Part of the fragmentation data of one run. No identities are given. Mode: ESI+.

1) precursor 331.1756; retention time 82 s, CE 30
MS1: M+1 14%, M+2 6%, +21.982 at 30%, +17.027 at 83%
strong (>30%): 92.1021 59.0612 92.1074 83.0515

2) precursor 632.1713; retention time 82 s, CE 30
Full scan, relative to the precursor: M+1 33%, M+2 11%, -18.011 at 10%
strong (>30%): 632.1749 553.8580 606.1063 127.9068 285.1911 149.8715 389.3124 163.9303 74.0248

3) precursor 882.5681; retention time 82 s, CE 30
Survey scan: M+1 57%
strong (>30%): 102.0919 92.1026 365.7324 553.4310 679.7311 160.9545 256.2744

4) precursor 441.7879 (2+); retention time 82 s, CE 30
strong (>30%): 102.0918 334.7283 216.1236 92.1008 514.6112 305.0926 202.1087 303.5718 247.7276
medium (5-30%): 71.7194 262.1765 90.6292 66.5602 198.3104 125.2645 112.0309 82.1983 129.5678

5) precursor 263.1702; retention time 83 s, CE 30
strong (>30%): 161.0657 119.0192 179.0765
medium (5-30%): 137.0293 101.0088 92.1036 104.9929 179.0402 156.1552 221.1215 250.2618 52.0729

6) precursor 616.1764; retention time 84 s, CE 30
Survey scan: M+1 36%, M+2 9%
strong (>30%): 616.1704 92.1033 481.7574 273.1074 307.2615 111.9288 227.1097 90.0678 241.1971 89.1119

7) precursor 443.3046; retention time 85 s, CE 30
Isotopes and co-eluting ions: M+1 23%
strong (>30%): 59.0612
medium (5-30%): 92.1031 88.3841 118.1898 441.5748 143.6856 247.6286 52.8413 73.1159

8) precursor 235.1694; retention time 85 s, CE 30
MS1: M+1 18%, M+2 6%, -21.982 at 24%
strong (>30%): 235.1691 118.1227 176.0172 179.1089 140.9023 133.1611

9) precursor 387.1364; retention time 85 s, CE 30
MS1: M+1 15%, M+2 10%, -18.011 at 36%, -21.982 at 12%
strong (>30%): 59.0612 85.0289 288.2478 72.9998

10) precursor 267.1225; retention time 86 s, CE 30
strong (>30%): 98.9845
medium (5-30%): 107.0497 168.9889 140.9944 67.9956

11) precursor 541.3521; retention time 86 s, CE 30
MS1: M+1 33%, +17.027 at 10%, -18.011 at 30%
strong (>30%): 233.1533 161.0952 219.1740
medium (5-30%): 155.0707 211.1313 263.1637 198.7731 88.0665 209.0822

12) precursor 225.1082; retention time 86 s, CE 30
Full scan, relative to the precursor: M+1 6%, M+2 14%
strong (>30%): 142.0348 119.0190 161.0658
medium (5-30%): 160.0449 101.0085 179.0758 137.0296 124.0241
weak (<5%): 92.1006 184.0816 83.1182 92.1053 119.0791

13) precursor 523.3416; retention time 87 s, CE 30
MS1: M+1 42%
strong (>30%): 523.3416 467.2796 92.1045 411.2166 59.0611 182.8619 177.1195 101.0486 312.7588 240.2544 93.0198 74.1053 58.0173

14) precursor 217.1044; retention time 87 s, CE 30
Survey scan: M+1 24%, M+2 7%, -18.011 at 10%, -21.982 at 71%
strong (>30%): 217.1047
medium (5-30%): 175.9993 194.0107 114.0917 59.0786 94.0712 79.9109 65.9250

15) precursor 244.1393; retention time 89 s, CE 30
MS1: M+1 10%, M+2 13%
strong (>30%): 161.0657 119.0191 142.0349 179.0762
medium (5-30%): 137.0293 101.0087 160.0453 124.0246 184.0811
weak (<5%): 92.1028 104.9591

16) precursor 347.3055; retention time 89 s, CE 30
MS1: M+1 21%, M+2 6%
strong (>30%): 347.3049
medium (5-30%): 92.1046 254.9175
weak (<5%): 237.2865 102.1217 144.8460 63.9962

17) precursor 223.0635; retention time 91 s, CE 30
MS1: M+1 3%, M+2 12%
strong (>30%): 223.0641 149.0236 92.1031 98.9758 171.8161 145.8212 50.0301

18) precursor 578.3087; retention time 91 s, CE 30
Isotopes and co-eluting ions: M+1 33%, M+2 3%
strong (>30%): 65.0876 92.1034 115.9656 61.0488 129.0548

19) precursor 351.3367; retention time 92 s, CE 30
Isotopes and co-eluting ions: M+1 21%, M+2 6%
strong (>30%): 351.3363
medium (5-30%): 92.1027
weak (<5%): 292.6815 121.8399 56.8911

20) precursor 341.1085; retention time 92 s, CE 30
strong (>30%): 299.0614
medium (5-30%): 281.0501 173.0962 92.1019 253.8144 95.9326 133.9647

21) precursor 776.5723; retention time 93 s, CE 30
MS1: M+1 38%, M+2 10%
strong (>30%): 92.1013 405.9377 140.1209 217.8716 89.0594 99.0959

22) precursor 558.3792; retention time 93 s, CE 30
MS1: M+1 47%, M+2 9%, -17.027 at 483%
strong (>30%): 92.1037 104.1071 424.7178 474.6540 224.9363

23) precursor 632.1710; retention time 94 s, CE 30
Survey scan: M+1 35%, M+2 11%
strong (>30%): 632.1698 113.9226 324.2063 156.6151 62.1006

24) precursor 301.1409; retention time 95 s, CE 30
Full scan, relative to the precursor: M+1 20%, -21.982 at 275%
strong (>30%): 195.3993 122.7738 258.1887 236.5564 76.0345 65.2138

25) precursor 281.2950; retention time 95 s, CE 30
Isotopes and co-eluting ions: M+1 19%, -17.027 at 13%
strong (>30%): 281.2948
weak (<5%): 92.1012

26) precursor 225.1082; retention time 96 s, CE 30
strong (>30%): 142.0349 119.0191 161.0658
medium (5-30%): 160.0452 179.0764 101.0086 137.0297 124.0243 92.1030
weak (<5%): 184.0823 165.0510 95.0858 64.9913

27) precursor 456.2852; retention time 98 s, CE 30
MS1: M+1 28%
strong (>30%): 59.0612
medium (5-30%): 149.0236
weak (<5%): 398.2329

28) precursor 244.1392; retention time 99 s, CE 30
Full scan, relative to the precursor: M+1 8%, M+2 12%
strong (>30%): 119.0191 161.0658 142.0348 179.0762 137.0295
medium (5-30%): 101.0087 160.0455 92.1026 124.0244
weak (<5%): 184.0819 161.0302 143.0558

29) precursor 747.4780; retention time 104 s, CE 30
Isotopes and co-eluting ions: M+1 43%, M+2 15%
strong (>30%): 92.1049 59.0613 329.9561 570.3439

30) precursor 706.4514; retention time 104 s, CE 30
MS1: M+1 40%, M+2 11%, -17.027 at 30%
strong (>30%): 92.1024 219.1001 219.1756 452.0859 413.7701 346.2259 362.0569 346.2773 346.9808 264.0620

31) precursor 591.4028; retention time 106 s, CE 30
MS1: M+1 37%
strong (>30%): 59.0612
weak (<5%): 92.1052

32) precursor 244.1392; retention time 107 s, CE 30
strong (>30%): 119.0191 161.0657 142.0349 179.0762
medium (5-30%): 137.0295 101.0090 160.0454 124.0245 184.0822
weak (<5%): 92.1048 143.0555 86.1004

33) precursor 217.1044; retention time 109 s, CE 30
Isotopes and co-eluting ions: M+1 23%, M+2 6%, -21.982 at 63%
strong (>30%): 217.1045
medium (5-30%): 194.0104 94.8605 81.9768 57.0637

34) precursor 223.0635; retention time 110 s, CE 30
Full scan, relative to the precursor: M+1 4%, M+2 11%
strong (>30%): 149.0238 92.1022
medium (5-30%): 104.0783 80.0354

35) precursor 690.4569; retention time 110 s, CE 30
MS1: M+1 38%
strong (>30%): 259.1696
medium (5-30%): 539.9716 447.7218 173.0167 332.2768 414.8100 581.6387 645.9056 108.0266 190.8598 51.9679

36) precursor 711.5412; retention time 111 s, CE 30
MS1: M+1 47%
strong (>30%): 59.0613
medium (5-30%): 259.1691 92.1025 377.3132 210.9611 127.0998 83.0007 124.9638 246.9348 51.0558

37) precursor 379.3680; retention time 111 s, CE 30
strong (>30%): 379.3682 232.0750
medium (5-30%): 250.0862 92.1048 362.8043 71.0864 92.0995 230.1949 156.1104
weak (<5%): 53.9713

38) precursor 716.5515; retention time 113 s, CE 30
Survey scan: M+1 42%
strong (>30%): 92.1033 89.0602 570.6735
medium (5-30%): 66.0430

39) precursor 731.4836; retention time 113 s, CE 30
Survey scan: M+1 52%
strong (>30%): 59.0613 92.1021
medium (5-30%): 290.9516 134.1003 152.9315 75.0435

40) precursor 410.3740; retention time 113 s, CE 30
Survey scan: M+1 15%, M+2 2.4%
strong (>30%): 59.0612
medium (5-30%): 92.1057 59.5654 92.1007 69.2851 189.4356 60.5410 82.3427 63.1986 63.8378 54.1267 59.5709

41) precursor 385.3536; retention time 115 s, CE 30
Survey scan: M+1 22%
strong (>30%): 59.0612
weak (<5%): 92.1041

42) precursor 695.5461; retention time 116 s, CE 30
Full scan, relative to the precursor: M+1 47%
strong (>30%): 59.0612
medium (5-30%): 525.3677 581.4300 637.4927 184.0727 321.2524 469.3061
weak (<5%): 100.1126 92.1021 304.2261 377.3149

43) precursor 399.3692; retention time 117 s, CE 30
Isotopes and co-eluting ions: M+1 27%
strong (>30%): 59.0613
weak (<5%): 282.2794 143.1181 159.1169

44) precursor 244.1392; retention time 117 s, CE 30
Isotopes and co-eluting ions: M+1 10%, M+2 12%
strong (>30%): 119.0192 161.0658 142.0349 179.0763 137.0294
medium (5-30%): 101.0087 160.0454 124.0244 184.0822
weak (<5%): 92.1041 203.1133 143.0559 65.8992

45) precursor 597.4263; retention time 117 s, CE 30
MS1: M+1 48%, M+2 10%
strong (>30%): 59.0613
medium (5-30%): 92.1036 270.9593 59.0638 470.2708 127.0116 83.0566 74.0543 55.9902

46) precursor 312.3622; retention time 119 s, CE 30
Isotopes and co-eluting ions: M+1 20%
strong (>30%): 312.3621
medium (5-30%): 283.2818
weak (<5%): 92.1015 88.8683 60.0817 133.9678

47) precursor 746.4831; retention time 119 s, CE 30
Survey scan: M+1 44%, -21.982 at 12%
strong (>30%): 377.1953 92.1040 321.1335 267.1209 173.0802 184.0735 339.1412 487.1987 599.3178 415.1737 149.0596 523.4437 212.1824 486.1267 163.1114 543.2599 119.0445

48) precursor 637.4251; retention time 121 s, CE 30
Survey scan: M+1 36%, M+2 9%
strong (>30%): 59.0612
medium (5-30%): 259.1685 184.0731 92.1051 92.0997 168.9230 101.9767
weak (<5%): 72.9765 72.0061 53.9338

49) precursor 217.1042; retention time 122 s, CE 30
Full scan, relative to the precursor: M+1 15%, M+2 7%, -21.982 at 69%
strong (>30%): 217.1046
medium (5-30%): 173.0812 114.0914 92.1053 171.9900 199.1452

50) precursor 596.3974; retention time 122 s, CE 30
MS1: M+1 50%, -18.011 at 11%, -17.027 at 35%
strong (>30%): 59.0611 165.1441 348.6670 231.0344 581.6639 407.1611 97.0934 56.0143 84.0232 54.0048

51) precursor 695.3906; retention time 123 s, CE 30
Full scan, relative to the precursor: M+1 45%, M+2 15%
strong (>30%): 695.3900
medium (5-30%): 92.1017 159.1746 152.1922 59.0613 249.1539 83.1091 248.9870

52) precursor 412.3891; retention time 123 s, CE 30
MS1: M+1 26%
strong (>30%): 59.0612
weak (<5%): 92.1041

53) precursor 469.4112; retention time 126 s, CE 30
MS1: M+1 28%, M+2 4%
strong (>30%): 59.0612
weak (<5%): 92.1050 176.0202 437.4691 393.3510 187.1194 303.9316

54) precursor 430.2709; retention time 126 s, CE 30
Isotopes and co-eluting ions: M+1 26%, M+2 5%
strong (>30%): 192.0412 174.0305
medium (5-30%): 372.2163 59.0612 92.1020 151.0147 175.0147 133.9885 133.0052 311.2939 191.1061 157.0044 127.8689

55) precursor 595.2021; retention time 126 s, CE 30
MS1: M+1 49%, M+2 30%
strong (>30%): 59.0612
weak (<5%): 92.1009 232.2679 202.9605 133.0579 62.0905

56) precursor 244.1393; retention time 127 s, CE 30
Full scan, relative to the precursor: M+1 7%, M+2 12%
strong (>30%): 161.0658 119.0191 142.0348 179.0762 137.0294
medium (5-30%): 101.0087 160.0451 124.0245 92.1019 184.0814 101.9503
weak (<5%): 143.0558 179.0389 138.1815 214.8047 100.0654

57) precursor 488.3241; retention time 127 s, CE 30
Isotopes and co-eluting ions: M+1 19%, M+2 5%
strong (>30%): 192.0414 174.0311
medium (5-30%): 92.1045 59.0612 430.2699 372.2169 92.0989 407.6869 212.2457 307.6955 127.0932 212.2658 58.0891

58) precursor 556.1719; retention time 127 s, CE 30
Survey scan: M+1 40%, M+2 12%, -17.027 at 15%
strong (>30%): 92.1042 357.0675 473.4111 553.3180 547.1840 276.0538 73.0476

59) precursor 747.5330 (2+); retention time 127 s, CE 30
strong (>30%): 133.0854 1046.2723 524.4177 1109.3231 360.2268 124.7757 198.0184 148.2662

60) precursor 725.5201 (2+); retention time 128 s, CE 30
strong (>30%): 133.0857 1028.5012 342.6263 1008.8766 842.8929 940.9758 358.8063 205.3491 154.5208 154.0177

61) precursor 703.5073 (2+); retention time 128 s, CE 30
strong (>30%): 184.0739 133.0860
medium (5-30%): 177.1106 1237.3579 252.0582 405.8721 381.6680 147.4480 100.9284 249.0091 156.7635

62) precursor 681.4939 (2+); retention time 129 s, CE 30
strong (>30%): 133.0862 987.5019 125.6678 235.2042 577.8415 123.2897 99.7558

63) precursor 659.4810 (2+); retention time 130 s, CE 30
strong (>30%): 133.0860 304.4384 369.3132 329.4563 293.1772 1108.6624 248.1012 460.0618 588.0674 276.7670 141.9675 149.6649 226.5355

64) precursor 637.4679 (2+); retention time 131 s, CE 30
strong (>30%): 89.0602 92.1015 133.0858 177.1124 365.1906 92.1067 196.1122 562.6304 93.1291 279.4247
medium (5-30%): 96.0138

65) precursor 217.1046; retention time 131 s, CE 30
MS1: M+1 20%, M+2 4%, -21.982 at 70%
strong (>30%): 217.1046
medium (5-30%): 92.1011 99.8558 122.9790

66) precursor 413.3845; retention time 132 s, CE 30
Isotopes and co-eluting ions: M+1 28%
strong (>30%): 59.0612
weak (<5%): 92.1060

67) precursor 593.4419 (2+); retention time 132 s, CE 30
strong (>30%): 89.0603 92.1058 92.1006 133.0864 363.1710 177.1125 664.3730 619.6490 581.2388 390.8740 532.3915 97.5411 676.8350 463.6328
medium (5-30%): 137.9442 179.0729 134.7508

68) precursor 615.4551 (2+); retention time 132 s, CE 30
strong (>30%): 89.0604 369.3422 486.6604 92.1047 709.1410 870.9102 87.2950 458.1779 92.0995 257.5992

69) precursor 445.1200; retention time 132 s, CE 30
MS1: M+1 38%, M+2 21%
strong (>30%): 59.0612 92.1022 359.0271
medium (5-30%): 405.0541 73.0474 260.9969 91.0577

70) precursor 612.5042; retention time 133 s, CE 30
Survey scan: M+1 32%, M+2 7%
strong (>30%): 196.2346 59.0611 89.0600 148.0575

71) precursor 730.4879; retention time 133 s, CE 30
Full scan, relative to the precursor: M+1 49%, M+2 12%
strong (>30%): 323.1494 379.2111 471.2003 92.1018
medium (5-30%): 583.3203 184.0732 163.1108 219.1746 527.2648 83.0497 405.4262 172.0268 459.8923 499.0794 98.9312 435.2756 164.9263 361.7104

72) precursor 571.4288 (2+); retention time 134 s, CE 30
strong (>30%): 92.1051 89.0604 1062.5347 718.9425 1090.8247 133.0862 731.4960
medium (5-30%): 554.9841 754.3607 537.4574 105.6711 760.5284 346.6555 528.7264 139.0367

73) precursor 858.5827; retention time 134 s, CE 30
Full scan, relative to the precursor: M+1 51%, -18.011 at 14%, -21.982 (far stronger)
strong (>30%): 184.0738 675.5151
medium (5-30%): 92.1027 86.0971 186.9529 160.1858 126.9137 63.9997 81.9583

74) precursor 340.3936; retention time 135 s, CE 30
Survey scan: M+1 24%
strong (>30%): 340.3932
weak (<5%): 91.0256 67.9413 119.0272 54.9792

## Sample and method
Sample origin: Homo sapiens
Instrument: Thermo Q Exactive Orbitrap
Material: cultured CD34+-derived reticulocytes
Extract: MeOH:MeCN:H2O (5:3:2)
Method: lipidomics, positive mode
Data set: Complete absence of GLUT1 does not impair human terminal erythroid differentiation
Repository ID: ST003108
